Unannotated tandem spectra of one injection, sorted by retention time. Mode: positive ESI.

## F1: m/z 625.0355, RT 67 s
mz                 relative abundance
393.9713           0.04
455.9839           0.04
475.9959           0.04
477.9903           0.07
540.0076           0.16
541.0095           0.03
558.0186           0.05
622.0310           1.00
623.0332           0.26

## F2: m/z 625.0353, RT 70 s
mz                 relative abundance
393.9695           0.03
415.9738           0.04
455.9860           0.04
475.9932           0.04
477.9897           0.07
540.0059           0.17
541.0125           0.04
558.0153           0.06
622.0279           1.00
623.0305           0.29

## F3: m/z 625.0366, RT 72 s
mz                 relative abundance
393.9697           0.03
477.9879           0.06
540.0065           0.15
541.0068           0.03
558.0164           0.05
622.0292           1.00
623.0326           0.24

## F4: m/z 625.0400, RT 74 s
mz                 relative abundance
393.9696           0.04
477.9888           0.06
540.0079           0.13
541.0106           0.03
558.0159           0.05
622.0294           1.00
623.0326           0.27

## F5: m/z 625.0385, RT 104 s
mz                 relative abundance
393.9700           0.04
455.9861           0.04
475.9927           0.04
477.9895           0.06
540.0048           0.14
558.0151           0.05
622.0273           1.00
623.0314           0.28

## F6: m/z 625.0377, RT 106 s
mz                 relative abundance
393.9717           0.04
415.9750           0.03
455.9855           0.04
475.9959           0.03
477.9887           0.06
540.0067           0.16
541.0047           0.04
558.0162           0.06
622.0281           1.00
623.0307           0.29

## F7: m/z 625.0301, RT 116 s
mz                 relative abundance
393.9708           0.04
413.9771           0.04
455.9899           0.04
475.9948           0.04
477.9888           0.08
540.0067           0.17
541.0115           0.04
558.0169           0.04
622.0292           1.00
623.0330           0.29

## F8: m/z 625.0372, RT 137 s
mz                 relative abundance
455.9852           0.03
477.9898           0.07
540.0087           0.15
541.0073           0.03
558.0183           0.05
622.0298           1.00
623.0320           0.27

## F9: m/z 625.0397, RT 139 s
mz                 relative abundance
393.9673           0.03
455.9871           0.03
475.9936           0.04
477.9901           0.05
540.0066           0.14
541.0076           0.05
558.0200           0.04
622.0288           1.00
623.0316           0.26

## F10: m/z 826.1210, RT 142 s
mz                 relative abundance
188.0665           0.69
189.0731           0.05
205.0944           0.14
206.0974           0.10
622.0308           1.00
623.0220           0.15

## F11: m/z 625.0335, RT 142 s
mz                 relative abundance
393.9706           0.03
455.9825           0.03
475.9936           0.04
477.9885           0.08
540.0090           0.15
541.0112           0.03
558.0178           0.04
622.0299           1.00
623.0342           0.26

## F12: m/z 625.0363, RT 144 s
mz                 relative abundance
477.9860           0.05
540.0028           0.15
558.0190           0.04
622.0259           1.00
623.0288           0.27

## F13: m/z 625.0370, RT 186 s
mz                 relative abundance
393.9684           0.06
413.9762           0.04
455.9829           0.04
475.9977           0.06
477.9871           0.08
540.0056           0.17
541.0120           0.03
558.0154           0.05
622.0284           1.00
623.0300           0.28

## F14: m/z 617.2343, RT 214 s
mz                 relative abundance
89.0329            0.04
124.0544           0.03
129.1018           0.03
133.0649           0.04
145.0305           0.29
166.0589           0.03
175.0446           0.03
177.0530           1.00
178.0563           0.17
181.1019           0.03
248.1257           0.05
265.1468           0.06
420.1428           0.03
441.1820           0.03
475.9849           0.04
539.9955           0.05

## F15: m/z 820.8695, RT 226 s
mz                 relative abundance
118.0855           0.08
175.1079           0.27
217.0815           0.16
232.1299           0.21
274.1029           0.06
289.1508           0.65
290.1545           0.09
318.1266           0.07
388.1438           0.07
400.1843           0.07
418.1938           0.39
447.1688           0.07
505.2259           1.00
506.2307           0.22
507.2325           0.09
618.3135           0.21
733.8204           0.07
762.3300           0.09
765.3821           0.11
766.3809           0.07
811.8657           0.08
820.8695           0.81

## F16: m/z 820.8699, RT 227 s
mz                 relative abundance
118.0859           0.09
175.1045           0.29
189.0845           0.13
217.0812           0.26
232.1268           0.33
271.1396           0.17
289.1502           0.88
290.1473           0.12
331.1227           0.12
389.1429           0.11
418.1922           0.47
419.2017           0.09
447.1732           0.13
487.2134           0.14
505.2256           1.00
506.2282           0.25
618.3129           0.20
619.3246           0.09
762.3434           0.11
765.3846           0.19
812.8634           0.11
820.8629           0.58

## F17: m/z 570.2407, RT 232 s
mz                 relative abundance
129.0916           0.02
148.0033           0.05
208.0627           0.04
227.1425           0.03
228.0467           0.03
230.0896           0.03
255.1174           0.03
289.0756           0.03
295.1817           0.03
385.0848           0.03
411.2492           0.03
429.2570           0.04
500.2325           0.02
516.2267           0.02
517.2177           0.03
522.2161           0.03
552.2275           0.14
553.1287           0.03
570.2432           1.00

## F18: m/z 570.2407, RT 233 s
mz                 relative abundance
116.0947           0.05
255.1045           0.05
282.7685           0.04
394.2464           0.05
430.2610           0.04
501.2473           0.04
534.1827           0.05
536.2590           0.06
540.2194           0.05
552.2305           0.11
554.2383           0.09
570.2388           1.00

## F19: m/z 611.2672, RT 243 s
mz                 relative abundance
110.0723           0.11
126.0203           0.15
131.0789           0.10
208.0633           0.11
211.1416           0.07
227.1403           0.13
281.1948           0.07
319.2492           0.09
337.2544           0.23
353.2542           0.08
462.2614           1.00
463.2687           0.27
478.2603           0.08
480.2757           0.17
481.2901           0.09
516.1633           0.08
536.2457           0.07
552.2419           0.10
568.1873           0.09
570.2435           0.32
571.2432           0.17
588.2422           0.19

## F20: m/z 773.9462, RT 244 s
mz                 relative abundance
126.0221           0.03
462.2673           0.21
463.2711           0.06
480.2780           1.00
481.2809           0.30
482.2812           0.08
498.2887           0.18
499.2921           0.06
516.2996           0.11
517.3035           0.03

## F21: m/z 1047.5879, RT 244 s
mz                 relative abundance
462.2587           0.10
480.2237           0.11
480.2776           1.00
481.2837           0.27
482.2852           0.11
496.2809           0.06
498.2899           0.25
499.2860           0.15
512.2593           0.12
514.2836           0.21
515.2802           0.07
516.2958           0.28
517.2965           0.11
530.2874           0.13
531.2831           0.07
532.2869           0.15
533.2975           0.06
538.2792           0.06
1031.5966          0.25
1032.5942          0.18
1033.6134          0.06
1047.5844          0.10

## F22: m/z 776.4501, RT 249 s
mz                 relative abundance
126.0217           0.05
337.2525           0.03
462.2673           0.22
463.2701           0.07
480.2773           1.00
481.2806           0.32
482.2792           0.09
498.2885           0.22
499.2904           0.07
516.2991           0.08

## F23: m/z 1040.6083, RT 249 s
mz                 relative abundance
462.2702           0.18
465.2766           0.04
480.2186           0.08
480.2770           1.00
481.2813           0.30
482.2894           0.15
483.2840           0.05
498.2886           0.20
499.2872           0.15
500.2904           0.06
516.2986           0.41
517.3074           0.18
518.3030           0.06
533.3239           0.20
534.3279           0.07
538.2953           0.26
1031.5959          0.74
1032.6006          0.60
1033.5839          0.16
1033.6110          0.18
1034.5846          0.11
1036.6022          0.06

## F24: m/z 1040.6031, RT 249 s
mz                 relative abundance
462.2658           0.15
463.2699           0.06
480.2787           0.96
481.2819           0.33
482.2816           0.19
483.2930           0.07
498.2869           0.53
499.2808           0.29
516.2994           0.59
517.2986           0.20
518.3066           0.07
533.3278           0.16
534.3356           0.10
538.2743           0.44
539.2917           0.09
1014.5787          0.07
1031.5889          1.00
1032.5021          0.10
1032.5983          0.77
1033.5962          0.41
1034.6023          0.18
1036.6035          0.14

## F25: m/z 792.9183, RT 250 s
mz                 relative abundance
126.0177           0.07
175.1557           0.07
280.1792           0.04
337.2497           0.08
355.2655           0.12
462.2646           0.31
463.2736           0.06
480.2769           1.00
481.2854           0.31
482.2783           0.07
498.2880           0.18
500.2914           0.05
536.2313           0.05
755.1060           0.04

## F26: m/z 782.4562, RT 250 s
mz                 relative abundance
356.2668           0.04
450.2600           0.03
462.2629           0.17
463.2747           0.07
480.2740           1.00
481.2313           0.04
481.2755           0.29
482.2765           0.13
498.2865           0.31
499.2868           0.11
500.2825           0.03
516.2966           0.18
517.3056           0.07
520.2542           0.04
533.3191           0.05
538.2748           0.25
539.2704           0.06
540.2663           0.03

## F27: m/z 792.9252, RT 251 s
mz                 relative abundance
126.0237           0.10
356.2671           0.03
462.2664           0.22
463.2548           0.05
464.2705           0.04
480.2072           0.06
480.2813           1.00
481.2837           0.35
482.2877           0.08
498.2719           0.05
500.2228           0.03
538.2804           0.06

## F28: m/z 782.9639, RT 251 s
mz                 relative abundance
126.0217           0.10
462.2262           0.07
462.2709           0.29
463.2741           0.09
480.2778           1.00
481.2588           0.30
481.2836           0.36
482.2751           0.17
496.2728           0.07
498.2088           0.12
498.2553           0.26
498.2901           0.31
499.2651           0.13
499.3008           0.10
516.2987           0.20
517.2618           0.07
517.3104           0.14
520.2835           0.08
533.3298           0.09
538.2205           0.12
538.2847           0.20
539.3002           0.06

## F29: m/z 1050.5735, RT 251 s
mz                 relative abundance
161.1258           0.05
462.2566           0.07
463.2673           0.08
480.2725           1.00
481.2847           0.20
482.2695           0.13
498.2831           0.41
499.2855           0.05
508.3520           0.06
514.2785           0.15
516.2767           0.15
516.3066           0.19
517.2596           0.04
517.3043           0.17
518.2673           0.04
532.2964           0.06
538.2760           0.07
1031.5701          0.14
1031.6110          0.17
1032.5887          0.21
1033.6005          0.10
1034.6039          0.04

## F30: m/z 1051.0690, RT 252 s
mz                 relative abundance
462.2834           0.08
480.2119           0.04
480.2754           1.00
481.2815           0.25
482.2744           0.06
498.2932           0.29
499.2927           0.06
500.2922           0.05
514.2849           0.06
516.3024           0.15
517.3011           0.05
517.3314           0.04
533.3286           0.06
538.2816           0.12
539.2571           0.04
539.2912           0.04
1016.5386          0.03
1031.5936          0.19
1032.6035          0.19
1033.6139          0.07
1034.5945          0.03

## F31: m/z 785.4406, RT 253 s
mz                 relative abundance
126.0238           0.04
337.2444           0.04
462.2632           0.20
463.2664           0.04
480.2767           1.00
481.2799           0.29
482.2815           0.08
498.2848           0.26
499.2928           0.14
500.2820           0.06
516.2968           0.11
517.2984           0.07
533.3290           0.05
538.2850           0.29
539.2823           0.07
540.2916           0.04

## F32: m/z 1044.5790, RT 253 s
mz                 relative abundance
337.2547           0.06
462.2693           0.11
480.2805           1.00
481.2800           0.44
482.2801           0.13
483.2836           0.06
498.2179           0.06
498.2890           0.41
499.2930           0.24
516.1859           0.05
516.3002           0.39
517.2975           0.26
518.2954           0.05
533.3333           0.12
535.3191           0.07
538.2725           0.25
539.2791           0.19
1031.5911          0.70
1031.6648          0.09
1032.5938          0.36
1033.6042          0.32
1034.6067          0.14

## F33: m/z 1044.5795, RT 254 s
mz                 relative abundance
462.2616           0.06
480.2229           0.11
480.2822           1.00
481.2863           0.25
482.2848           0.10
484.2812           0.05
498.2954           0.24
499.2833           0.08
500.2689           0.07
501.3037           0.05
516.3019           0.26
517.2628           0.05
517.3177           0.13
518.2994           0.07
533.3285           0.07
538.2900           0.18
540.2767           0.11
1031.6165          0.54
1032.5956          0.35
1033.5974          0.22
1034.6587          0.07
1036.5363          0.05

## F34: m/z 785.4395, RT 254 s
mz                 relative abundance
462.2686           0.22
463.2658           0.13
464.2733           0.04
480.2746           1.00
481.2751           0.29
482.2808           0.14
483.2789           0.03
498.2910           0.37
499.2836           0.16
500.2841           0.08
516.2959           0.24
517.2914           0.15
518.3076           0.03
520.2654           0.04
533.3188           0.08
534.3296           0.07
538.2797           0.24
539.2844           0.15

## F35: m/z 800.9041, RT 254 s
mz                 relative abundance
104.0522           0.07
337.2496           0.06
413.3237           0.09
462.2545           0.20
463.2590           0.07
480.1964           0.07
480.2805           1.00
481.2814           0.53
482.2681           0.08
498.2957           0.29
516.1987           0.12
516.3359           0.06
534.1936           0.08

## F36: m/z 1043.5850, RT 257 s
mz                 relative abundance
462.2780           0.15
480.2777           1.00
481.2780           0.12
482.2559           0.09
496.2735           0.13
498.2909           0.37
499.3015           0.08
500.3017           0.10
514.2811           0.14
516.2973           0.43
517.3090           0.09
518.2988           0.09
532.2928           0.97
533.2967           0.29
534.2964           0.11
538.2844           0.26
539.2852           0.11
1031.5884          0.48
1032.5977          0.51
1033.5950          0.17
1034.6155          0.09
1035.6182          0.12

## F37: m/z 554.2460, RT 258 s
mz                 relative abundance
126.0212           0.16
148.0009           0.04
159.1150           0.06
163.1533           0.04
199.1464           0.04
208.0605           0.07
337.2527           0.06
353.2455           0.05
355.2596           0.05
411.2470           0.06
429.2658           0.04
462.2514           0.07
464.2764           0.04
484.2371           0.04
502.2368           0.04
518.2275           0.21
519.2293           0.12
532.1809           0.04
536.2375           0.57
537.2311           0.14
552.2296           0.19
554.2437           1.00

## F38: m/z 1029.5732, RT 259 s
mz                 relative abundance
460.2506           0.06
462.2667           0.08
478.2614           0.16
479.2671           0.05
480.2758           0.31
481.2796           0.08
496.2721           1.00
497.2760           0.27
498.2813           0.15
499.2860           0.04
514.2842           0.23
515.2852           0.06
516.2937           0.03

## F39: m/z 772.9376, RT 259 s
mz                 relative abundance
126.0213           0.07
335.2355           0.03
353.2486           0.04
460.2532           0.07
462.2650           0.10
478.2608           0.20
479.2638           0.05
480.2767           0.39
481.2824           0.09
496.2728           1.00
497.2765           0.27
498.2794           0.15
499.2813           0.03
514.2827           0.17
515.2894           0.05
516.3012           0.04
520.2691           0.03

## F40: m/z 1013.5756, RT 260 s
mz                 relative abundance
126.0217           0.04
337.2497           0.04
386.1964           0.06
462.2697           0.23
463.2711           0.05
478.2538           0.04
479.2652           0.03
480.2773           0.40
481.2790           0.14
482.2823           0.04
496.2745           0.22
497.2801           0.05
498.2883           1.00
499.2906           0.29
500.2986           0.05
514.2831           0.04

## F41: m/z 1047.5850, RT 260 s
mz                 relative abundance
460.2504           0.06
461.2488           0.04
462.2680           0.06
478.2604           0.19
479.2643           0.06
480.2791           0.23
481.2875           0.04
482.2801           0.05
496.2706           1.00
497.2744           0.28
498.2792           0.14
514.2810           0.32
515.2841           0.15
516.2918           0.07
531.3021           0.14
532.2974           0.14
533.3062           0.06
534.2888           0.04
536.2606           0.28
537.2756           0.05
1027.5665          0.03
1029.5105          0.04

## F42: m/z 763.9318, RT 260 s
mz                 relative abundance
117.0385           0.05
126.0211           0.07
302.1417           0.05
337.2538           0.07
353.2496           0.04
460.2516           0.08
462.2638           0.36
463.2755           0.14
478.2556           0.09
479.2768           0.09
480.2757           0.42
481.2789           0.17
482.2770           0.07
496.2733           1.00
497.2766           0.27
498.1849           0.04
498.2234           0.06
498.2854           0.91
499.2901           0.13
500.2759           0.07
514.2766           0.04
516.2955           0.05

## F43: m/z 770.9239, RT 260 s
mz                 relative abundance
126.0233           0.04
353.2543           0.03
460.2559           0.06
462.2653           0.11
463.2708           0.04
478.2621           0.16
479.2610           0.03
480.2774           0.27
481.2790           0.06
482.2861           0.03
496.2722           1.00
497.2764           0.33
498.2784           0.13
499.2784           0.03
514.2828           0.09
515.2870           0.04

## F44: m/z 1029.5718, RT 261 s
mz                 relative abundance
126.0218           0.04
460.2482           0.03
462.2653           0.17
463.2674           0.06
478.2605           0.15
480.2770           0.36
481.2798           0.11
496.2712           1.00
497.2749           0.26
498.2805           0.16
499.2827           0.04
514.2807           0.12
515.2811           0.04
516.2975           0.04

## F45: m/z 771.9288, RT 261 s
mz                 relative abundance
126.0216           0.07
353.2494           0.05
371.2511           0.03
460.2534           0.05
462.2662           0.19
463.2727           0.09
478.2619           0.17
479.2630           0.05
480.2775           0.49
481.2791           0.10
482.2806           0.04
496.2722           1.00
497.2767           0.27
498.2841           0.14
499.2869           0.05
514.2800           0.11
516.2956           0.05

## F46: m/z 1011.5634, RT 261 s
mz                 relative abundance
337.2545           0.07
353.2458           0.05
356.1922           0.06
386.2068           0.04
400.2177           0.05
462.2676           0.31
463.2705           0.07
464.2831           0.03
478.2619           0.06
480.2120           0.04
480.2793           0.43
481.2220           0.04
481.2838           0.12
482.2696           0.06
496.2719           0.33
497.2097           0.05
497.2771           0.05
498.1878           0.05
498.2904           1.00
499.2926           0.27
500.2884           0.09
514.2747           0.04

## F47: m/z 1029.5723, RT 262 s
mz                 relative abundance
126.0226           0.04
337.2506           0.04
355.2599           0.04
460.2533           0.06
462.2682           0.29
463.2710           0.09
478.2630           0.24
479.2628           0.06
480.2789           0.76
481.2850           0.18
482.2850           0.04
496.2731           1.00
497.2778           0.29
498.2866           0.31
499.2975           0.08
514.2809           0.18
515.2957           0.05
516.2936           0.10

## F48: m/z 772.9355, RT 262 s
mz                 relative abundance
126.0233           0.11
353.2492           0.06
355.2603           0.06
462.2655           0.37
463.2710           0.11
478.2667           0.22
479.2584           0.06
480.2788           1.00
481.2755           0.26
482.2874           0.06
482.3251           0.07
496.2717           0.85
497.2712           0.21
498.2941           0.34
499.3005           0.12
514.2867           0.28
515.2818           0.08
516.2867           0.10
518.2946           0.07
520.2679           0.07
521.2736           0.06
536.2640           0.06

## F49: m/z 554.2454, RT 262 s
mz                 relative abundance
148.0028           0.09
155.0565           0.07
177.1299           0.11
300.1294           0.06
335.2299           0.07
353.2493           0.06
355.2609           0.06
394.1837           0.06
460.2502           0.06
462.2562           0.06
496.2778           0.10
506.2277           0.16
516.1942           0.07
518.2260           0.10
524.2411           0.07
534.2129           0.29
535.2445           0.11
536.2366           0.28
537.2385           0.12
538.2183           0.06
552.2274           0.77
554.2428           1.00

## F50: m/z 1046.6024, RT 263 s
mz                 relative abundance
478.2654           0.07
480.2728           0.08
496.2747           1.00
497.2772           0.29
498.2856           0.11
514.2838           0.09
516.3022           0.04
518.2531           0.12
531.3135           0.09
532.2920           0.04
533.3270           0.08
536.2626           0.06
537.2648           0.04
538.2806           0.03
885.5587           0.04
991.5491           0.10
992.5459           0.10
993.5525           0.04
1011.5671          0.09
1012.5732          0.03
1029.5193          0.03
1031.5348          0.04

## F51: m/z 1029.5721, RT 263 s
mz                 relative abundance
126.0213           0.04
460.2531           0.04
462.2672           0.06
478.2617           0.14
480.2774           0.19
481.2792           0.05
496.2729           1.00
497.2755           0.29
498.2828           0.15
499.2805           0.05

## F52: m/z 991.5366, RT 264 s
mz                 relative abundance
126.0232           0.03
460.2459           0.04
478.2642           0.19
479.2674           0.07
480.2715           0.12
496.2729           1.00
497.2769           0.26
498.2863           0.27
499.2897           0.05

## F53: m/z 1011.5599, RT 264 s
mz                 relative abundance
126.0208           0.09
386.2031           0.03
460.2491           0.03
462.2686           0.12
463.2682           0.04
478.2600           0.16
479.2715           0.05
480.2787           0.30
481.2853           0.07
496.2708           1.00
497.2747           0.32
498.2239           0.03
498.2858           0.53
499.2943           0.15
500.2792           0.03

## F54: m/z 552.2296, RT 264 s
mz                 relative abundance
126.0227           0.07
177.1250           0.04
184.0679           0.04
281.1872           0.05
335.2377           0.08
353.2430           0.09
410.2295           0.03
444.1420           0.03
460.2179           0.03
496.2734           0.07
499.2233           0.04
506.1928           0.05
516.1763           0.04
516.2144           0.04
518.2438           0.04
524.2494           0.04
532.1548           0.04
534.2159           0.18
536.2338           0.25
537.2307           0.04
538.2540           0.05
552.2294           1.00

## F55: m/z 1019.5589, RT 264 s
mz                 relative abundance
478.2603           0.08
480.2719           0.06
481.2851           0.03
496.2738           1.00
497.2745           0.33
498.2892           0.29
499.2937           0.12
500.2860           0.06
514.2770           0.03
991.5504           0.05
992.5251           0.05
993.5528           0.13
994.5782           0.04
1011.5897          0.04
1012.5775          0.03
1013.5855          0.06

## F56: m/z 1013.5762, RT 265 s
mz                 relative abundance
337.2528           0.09
460.2503           0.24
461.2549           0.08
462.2663           1.00
463.2711           0.24
464.2815           0.63
465.2819           0.17
466.2782           0.06
478.2619           0.47
479.2672           0.14
480.2762           0.97
481.2799           0.24
482.2883           0.15
496.2718           0.65
497.2759           0.19
498.2867           0.94
499.2907           0.25
500.2987           0.10
514.2825           0.49
515.2880           0.12
516.2989           0.44
517.3001           0.12

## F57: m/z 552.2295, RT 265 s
mz                 relative abundance
95.0864            0.27
106.0513           0.38
123.1076           0.27
133.1002           0.23
185.1352           0.23
201.1723           0.22
202.1751           0.29
227.1419           0.29
307.2571           0.28
338.0468           0.24
428.1856           0.23
464.2737           0.25
501.1918           0.27
516.1857           0.22
536.2273           1.00
537.2280           0.36
552.2265           0.91

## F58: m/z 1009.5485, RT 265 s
mz                 relative abundance
337.2536           0.09
460.2484           0.17
461.2499           0.05
462.2654           1.00
463.2685           0.22
464.2798           0.95
465.2795           0.25
466.2863           0.09
478.2622           0.30
479.2602           0.07
480.2763           0.90
481.2846           0.13
482.2898           0.16
483.2940           0.08
496.2691           0.32
498.2864           0.65
499.2909           0.19
500.2923           0.07
514.2831           0.19
515.2782           0.06
516.2961           0.38
517.2996           0.07

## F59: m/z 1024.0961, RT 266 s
mz                 relative abundance
462.2648           0.20
463.2686           0.08
480.2760           0.37
481.2767           0.10
482.2710           0.04
496.2705           0.04
498.2877           0.68
499.2894           0.24
500.2891           0.07
514.2900           0.03
516.2982           1.00
517.3028           0.30
518.2930           0.09
519.3005           0.03
1013.5877          0.03
1015.5926          0.40
1016.5976          0.22
1017.6052          0.14

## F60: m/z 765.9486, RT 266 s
mz                 relative abundance
337.2502           0.10
338.2549           0.03
462.2657           1.00
463.2696           0.29
464.2775           0.19
465.2791           0.05
480.2762           0.66
481.2781           0.23
482.2817           0.08
498.2861           0.67
499.2891           0.18
500.2907           0.08
516.2959           0.42
517.2989           0.09
518.3003           0.04

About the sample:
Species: Mus musculus
Acquired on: maXis
Study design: Blood samples from antibiotic-treated mice were profiled by mass spectrometry.
Material: blood
Method: maXis qTOF
Dataset: Antibiotic Mice blood 2.11.19
Repository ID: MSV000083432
